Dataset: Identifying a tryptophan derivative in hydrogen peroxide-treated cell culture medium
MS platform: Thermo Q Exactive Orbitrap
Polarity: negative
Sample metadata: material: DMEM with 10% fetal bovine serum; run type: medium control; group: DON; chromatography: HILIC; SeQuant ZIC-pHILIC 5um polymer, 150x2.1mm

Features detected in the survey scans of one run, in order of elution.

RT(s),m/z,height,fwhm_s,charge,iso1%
461,186.9050,2.2e4,12,-,-
461,213.0625,2.1e4,20,-,-
461,332.8954,2.0e4,13,-,-
461,486.8773,1.9e4,13,-,-
462,124.9830,1.2e5,13,-,-
462,273.0764,1.1e5,19,1,12
462,106.0599,8.7e4,5,-,-
462,130.1136,8.6e4,16,-,-
462,106.0205,8.5e4,10,-,-
462,241.8988,5.3e4,9,-,-
462,148.9692,4.7e4,20,-,-
462,137.0459,4.6e4,22,-,-
462,243.8991,3.8e4,8,-,-
462,279.0848,3.6e4,17,-,-
462,238.0579,3.2e4,15,-,-
462,256.0686,3.2e4,13,-,-
462,338.9311,3.1e4,17,-,-
462,119.0352,3.0e4,44,-,-
462,143.0353,3.0e4,13,-,-
462,147.9620,2.8e4,22,-,-
462,134.0587,2.8e4,24,-,-
462,152.9183,2.7e4,17,-,-
462,293.1005,2.4e4,20,-,-
462,265.0689,2.4e4,14,-,-
462,261.0741,2.2e4,11,-,-
462,270.0844,2.1e4,18,-,-
462,263.0897,2.1e4,20,-,-
462,443.0320,2.0e4,17,-,-
462,213.0776,1.8e4,17,-,-
462,267.0848,1.7e4,30,-,-
462,215.0417,1.7e4,15,-,-
462,80.0243,1.6e4,48,-,-
462,177.0411,1.6e4,27,-,-
464,123.9877,9.8e4,17,-,-
464,222.0629,7.6e4,13,-,-
464,150.9200,6.1e4,19,-,-
464,417.9051,5.0e4,18,-,-
464,93.0084,5.0e4,46,-,-
464,164.0569,4.1e4,44,-,-
464,137.0234,3.4e4,25,-,-
464,240.0736,3.3e4,25,-,-
464,395.8819,2.7e4,13,-,-
464,200.0419,2.5e4,12,-,-
464,254.0894,2.5e4,18,-,-
464,252.0737,2.4e4,23,-,-
464,130.9911,2.2e4,20,-,-
464,184.0469,2.0e4,15,-,-
464,270.1109,1.7e4,50,-,-
464,275.0899,1.7e4,19,-,-
464,132.0192,1.6e4,43,-,-
464,253.0689,1.6e4,18,-,-
464,174.0413,1.6e4,21,-,-
464,215.0682,1.6e4,43,-,-
465,236.0787,3.2e4,13,-,-
465,242.0528,1.8e4,10,-,-
466,130.0596,9.1e4,13,-,-
466,146.9323,4.1e4,22,-,-
467,121.0284,6.4e4,9,-,-
467,296.0736,2.4e4,16,-,-
467,159.8859,2.1e4,29,-,-
469,180.9408,3.1e4,19,-,-
469,203.0668,2.0e4,15,-,-
469,135.9554,1.7e4,22,-,-
470,130.1126,9.1e4,10,-,-
470,130.0589,8.2e4,10,-,-
470,101.9798,7.3e4,27,-,-
470,94.9959,6.1e4,15,-,-
470,186.9578,4.1e4,6,-,-
470,341.1204,3.8e4,13,-,-
470,337.0446,3.0e4,21,-,-
470,188.0771,2.2e4,20,-,-
470,251.0318,2.0e4,8,-,-
470,252.9302,1.7e4,5,-,-
470,163.3455,1.6e4,10,-,-
471,196.0623,3.5e4,25,-,-
471,257.9356,2.7e4,8,-,-
471,185.9625,1.8e4,8,-,-
473,236.9529,6.8e4,45,-,-
473,170.0790,1.8e4,8,-,-
473,295.9204,1.8e4,51,-,-
474,106.0199,8.2e4,20,-,-
474,237.9501,4.4e4,47,-,-
474,107.0150,3.2e4,53,-,-
474,215.0645,2.9e4,7,-,-
474,143.0354,2.6e4,9,-,-
474,107.0557,2.3e4,26,-,-
474,147.0303,2.1e4,10,-,-
474,146.0463,2.0e4,32,-,-
474,115.1856,1.9e4,12,-,-
474,148.0764,1.8e4,27,-,-
476,239.0349,3.8e4,13,-,-
476,233.0211,3.8e4,13,-,-
477,304.0527,2.0e4,7,-,-
478,126.0186,1.0e5,18,-,-
478,278.1246,9.3e4,21,-,-
478,91.0389,4.6e4,9,-,-
478,299.0787,4.4e4,30,-,-
478,147.0419,3.6e4,14,-,-
478,140.9853,2.2e4,14,-,-
478,391.9089,1.9e4,51,-,-
480,94.9963,7.4e4,10,-,-
480,93.0448,5.4e4,17,-,-
480,317.9956,3.2e4,9,-,-
480,134.8637,2.6e4,17,-,-
480,153.0596,2.5e4,14,-,-
480,320.0112,2.2e4,12,-,-
480,154.0911,1.8e4,13,-,-
481,153.0533,7.3e4,14,-,-
481,150.0386,6.4e4,13,-,-
481,188.0356,4.6e4,16,-,-
481,139.0061,3.4e4,32,-,-
481,239.0592,3.0e4,20,-,-
481,149.0398,2.4e4,14,-,-
481,319.0769,2.3e4,12,-,-
481,259.1299,2.0e4,25,-,-
481,217.1076,1.9e4,24,-,-
481,238.0397,1.8e4,16,-,-
483,156.0524,7.3e4,14,-,-
483,325.0907,4.9e4,12,-,-
483,194.0494,4.9e4,18,-,-
483,176.0015,4.0e4,14,-,-
483,331.1045,3.0e4,13,-,-
483,323.0081,1.7e4,13,-,-
483,406.0003,1.7e4,13,-,-
484,182.0564,2.2e4,16,-,-
484,324.0055,2.0e4,14,-,-
484,399.9867,1.7e4,11,-,-
486,102.0186,1.2e5,17,-,-
486,116.0495,2.4e4,17,-,-
486,380.1298,1.6e4,11,-,-
487,225.0642,1.3e5,18,1,13
487,132.8668,4.8e4,16,-,-
487,265.0571,3.5e4,20,-,-
487,377.0483,3.0e4,17,-,-
487,134.8651,1.7e4,18,-,-
489,124.9904,4.5e4,14,-,-
489,212.8343,2.0e4,49,-,-
490,215.0227,5.7e4,16,-,-
491,127.0754,8.1e4,21,-,-
491,199.0371,5.7e4,18,-,-
491,272.0188,2.0e4,79,-,-
491,130.0499,1.8e4,24,-,-
492,172.9904,1.8e4,15,-,-
494,224.8031,3.8e4,20,-,-
494,250.0365,2.4e4,83,-,-
494,283.0784,2.2e4,19,-,-
495,187.0968,9.4e4,25,-,-
495,91.0389,5.0e4,8,-,-
495,206.0463,3.7e4,84,-,-
497,217.8355,9.4e4,12,-,-
497,206.8369,2.6e4,11,-,-
497,226.8009,2.0e4,16,-,-
498,188.9048,5.4e4,12,-,-
498,316.7392,4.5e4,11,-,-
498,378.8478,2.4e4,12,-,-
498,318.7373,2.3e4,12,-,-
498,172.9694,1.6e4,136,-,-
499,300.8703,7.3e4,11,-,-
499,103.0138,4.7e4,18,-,-
499,234.9321,4.1e4,67,-,-
499,199.0758,2.1e4,97,-,-
501,162.9592,9.0e4,70,-,-
501,188.9387,7.9e4,73,-,-
501,344.0225,2.1e4,15,-,-
502,151.0252,5.8e4,17,-,-
502,170.0564,5.6e4,17,-,-
502,242.0780,1.9e4,15,-,-
503,91.0389,4.2e4,6,-,-
505,94.9961,8.0e4,10,-,-
505,107.0240,5.7e4,26,-,-
505,106.0595,4.7e4,10,-,-
505,172.9980,2.7e4,55,-,-
505,185.0827,2.5e4,14,-,-
506,90.0087,5.4e4,26,-,-
506,104.0244,1.9e4,25,-,-
506,120.0193,1.6e4,28,-,-
508,118.0400,8.5e4,25,-,-
508,171.0404,2.1e4,18,-,-
509,194.9392,1.7e5,79,-,-
509,292.8916,6.0e4,41,-,-
509,91.0389,4.5e4,10,-,-
509,93.0179,4.2e4,38,-,-
509,116.0343,3.5e4,22,-,-
509,243.0621,2.4e4,15,-,-
509,178.9621,1.8e4,73,-,-
509,195.9388,1.7e4,80,-,-
509,300.9043,1.6e4,38,-,-
510,133.0510,1.7e5,26,-,-
510,120.0557,1.4e5,32,-,-
510,159.0668,9.5e4,25,-,-
510,108.0386,5.4e4,28,-,-
510,172.0621,5.3e4,25,-,-
510,198.0780,5.0e4,25,-,-
510,202.0729,4.3e4,30,-,-
510,187.0620,3.5e4,12,-,-
510,161.0462,3.1e4,11,-,-
510,158.0464,3.1e4,25,-,-
510,184.0622,2.7e4,12,-,-
510,166.0612,2.6e4,27,-,-
510,196.0617,2.3e4,31,-,-
